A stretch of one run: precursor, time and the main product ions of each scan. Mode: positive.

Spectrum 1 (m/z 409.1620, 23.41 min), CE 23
[
[51.809,31%]
[52.174,29%]
[94.637,27%]
[94.756,36%]
[99.255,28%]
[106.410,31%]
[113.497,32%]
[185.442,29%]
[305.346,28%]
[409.162,100%]
]

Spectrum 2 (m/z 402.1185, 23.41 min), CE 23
[
[57.012,72%]
[168.022,72%]
[184.168,66%]
[204.027,100%]
]

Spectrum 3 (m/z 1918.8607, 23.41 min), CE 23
[
[192.705,72%]
[247.849,76%]
[251.422,90%]
[309.079,78%]
[378.602,74%]
[385.628,79%]
[456.358,81%]
[501.777,77%]
[883.210,100%]
[1308.113,98%]
[1481.247,86%]
]

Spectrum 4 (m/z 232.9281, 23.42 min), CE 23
[
[88.978,99%]
[232.929,100%]
]

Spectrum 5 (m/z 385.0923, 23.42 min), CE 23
[
[82.925,9%]
[84.295,9%]
[99.629,9%]
[108.545,8%]
[160.577,10%]
[200.063,9%]
[385.092,100%]
]

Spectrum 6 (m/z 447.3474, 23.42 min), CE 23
[
[78.951,95%]
[131.901,94%]
[210.861,89%]
[210.990,92%]
[237.033,85%]
[262.066,87%]
[339.347,100%]
]

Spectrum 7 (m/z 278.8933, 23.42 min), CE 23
[
[62.995,90%]
[88.955,86%]
[110.001,88%]
[124.016,100%]
[130.168,81%]
[146.871,98%]
[170.161,90%]
[207.914,89%]
[229.134,81%]
]

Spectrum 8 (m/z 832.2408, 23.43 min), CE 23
[
[107.967,7%]
[187.120,8%]
[221.085,12%]
[239.095,18%]
[281.052,12%]
[295.357,8%]
[299.062,28%]
[355.070,100%]
[359.030,10%]
[405.492,8%]
[415.037,16%]
[429.092,16%]
[485.123,8%]
[489.058,8%]
[519.271,8%]
[539.049,7%]
[554.113,8%]
[596.803,8%]
]

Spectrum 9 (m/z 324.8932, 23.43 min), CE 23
[
[52.988,92%]
[65.130,98%]
[68.432,94%]
[68.539,90%]
[70.037,87%]
[77.512,81%]
[88.576,100%]
[95.262,90%]
[101.336,94%]
[107.344,84%]
[140.531,83%]
[142.926,84%]
[187.685,99%]
]

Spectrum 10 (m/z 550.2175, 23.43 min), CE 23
[
[62.943,96%]
[114.124,83%]
[129.140,100%]
[265.960,86%]
]

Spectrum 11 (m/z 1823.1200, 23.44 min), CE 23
[
[171.695,86%]
[210.986,100%]
[353.108,90%]
[468.692,83%]
[587.485,75%]
[678.912,78%]
[1507.012,80%]
]

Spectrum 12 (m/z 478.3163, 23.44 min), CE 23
[
[126.098,100%]
[159.989,89%]
[264.126,88%]
[297.820,91%]
[300.293,86%]
[309.103,92%]
]

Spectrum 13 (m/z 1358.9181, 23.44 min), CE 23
[
[182.139,86%]
[332.863,96%]
[609.424,100%]
[635.546,79%]
[686.223,85%]
[772.636,97%]
[987.947,93%]
[1005.622,89%]
]

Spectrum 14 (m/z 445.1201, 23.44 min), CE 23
[
[117.027,47%]
[179.873,50%]
[220.747,57%]
[341.018,67%]
[359.029,100%]
[429.088,52%]
]

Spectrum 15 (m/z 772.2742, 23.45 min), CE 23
[
[80.948,96%]
[84.648,90%]
[90.559,100%]
[129.626,88%]
[330.203,80%]
[343.560,88%]
[358.534,84%]
[390.554,84%]
]

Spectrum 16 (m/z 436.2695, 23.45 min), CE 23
[
[57.232,72%]
[57.716,78%]
[66.528,87%]
[76.983,72%]
[79.988,81%]
[82.666,84%]
[87.369,71%]
[87.635,90%]
[89.035,100%]
[91.221,85%]
[113.670,83%]
[131.393,82%]
]

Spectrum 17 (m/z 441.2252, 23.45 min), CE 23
[
[191.182,5%]
[345.761,4%]
[441.224,100%]
]

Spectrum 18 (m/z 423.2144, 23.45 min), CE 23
[
[51.233,7%]
[53.487,7%]
[61.962,7%]
[66.739,7%]
[68.423,7%]
[106.287,8%]
[111.636,8%]
[423.214,100%]
]

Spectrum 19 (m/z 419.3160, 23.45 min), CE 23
[
[53.025,92%]
[142.014,94%]
[153.899,98%]
[400.773,100%]
[404.930,95%]
]

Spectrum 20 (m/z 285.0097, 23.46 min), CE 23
[
[63.943,87%]
[70.059,92%]
[118.920,100%]
[123.091,77%]
[262.272,93%]
[279.716,76%]
]

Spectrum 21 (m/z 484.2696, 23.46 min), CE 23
[
[187.842,63%]
[366.429,62%]
[389.721,61%]
[484.274,100%]
]

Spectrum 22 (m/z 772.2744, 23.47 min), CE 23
[
[264.767,100%]
[269.052,84%]
[359.398,85%]
[405.428,98%]
[493.656,84%]
[624.731,90%]
[652.159,95%]
]

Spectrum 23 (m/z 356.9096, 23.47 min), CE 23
[
[68.914,56%]
[91.057,87%]
[104.847,55%]
[176.818,52%]
[287.010,100%]
]

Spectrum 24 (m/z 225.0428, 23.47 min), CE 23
[
[70.982,32%]
[86.095,30%]
[114.152,30%]
[148.863,30%]
[225.043,100%]
]

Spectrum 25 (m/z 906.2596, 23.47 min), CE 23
[
[107.967,61%]
[182.217,31%]
[355.070,100%]
[429.090,66%]
]

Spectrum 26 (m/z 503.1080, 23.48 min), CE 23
[
[167.055,33%]
[169.976,22%]
[194.903,19%]
[219.106,18%]
[223.057,22%]
[276.040,18%]
[281.052,21%]
[299.062,100%]
[343.372,18%]
[415.037,45%]
[424.025,19%]
]

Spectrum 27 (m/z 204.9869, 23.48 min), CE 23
[
[47.999,18%]
[107.982,16%]
[187.167,14%]
[204.987,100%]
]

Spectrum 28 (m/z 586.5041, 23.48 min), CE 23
[
[62.363,91%]
[62.592,90%]
[87.700,98%]
[92.518,89%]
[119.450,86%]
[164.365,93%]
[499.959,100%]
]

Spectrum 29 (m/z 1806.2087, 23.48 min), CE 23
[
[150.577,85%]
[205.797,85%]
[257.471,85%]
[466.497,88%]
[1038.230,91%]
[1367.833,100%]
]

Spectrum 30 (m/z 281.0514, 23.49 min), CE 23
[
[208.251,36%]
[210.054,36%]
[221.166,37%]
[281.052,100%]
]

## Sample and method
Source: Homo sapiens
Acquired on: Thermo Orbitrap Exploris 240
This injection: material: cultured fibroblast cells; time: 48 hours post infection; strain: HFF-hTERT fibroblasts; treatment: mock infection; sample source: Primary human fibroblast cells (HFF); infection status: Uninfected
Data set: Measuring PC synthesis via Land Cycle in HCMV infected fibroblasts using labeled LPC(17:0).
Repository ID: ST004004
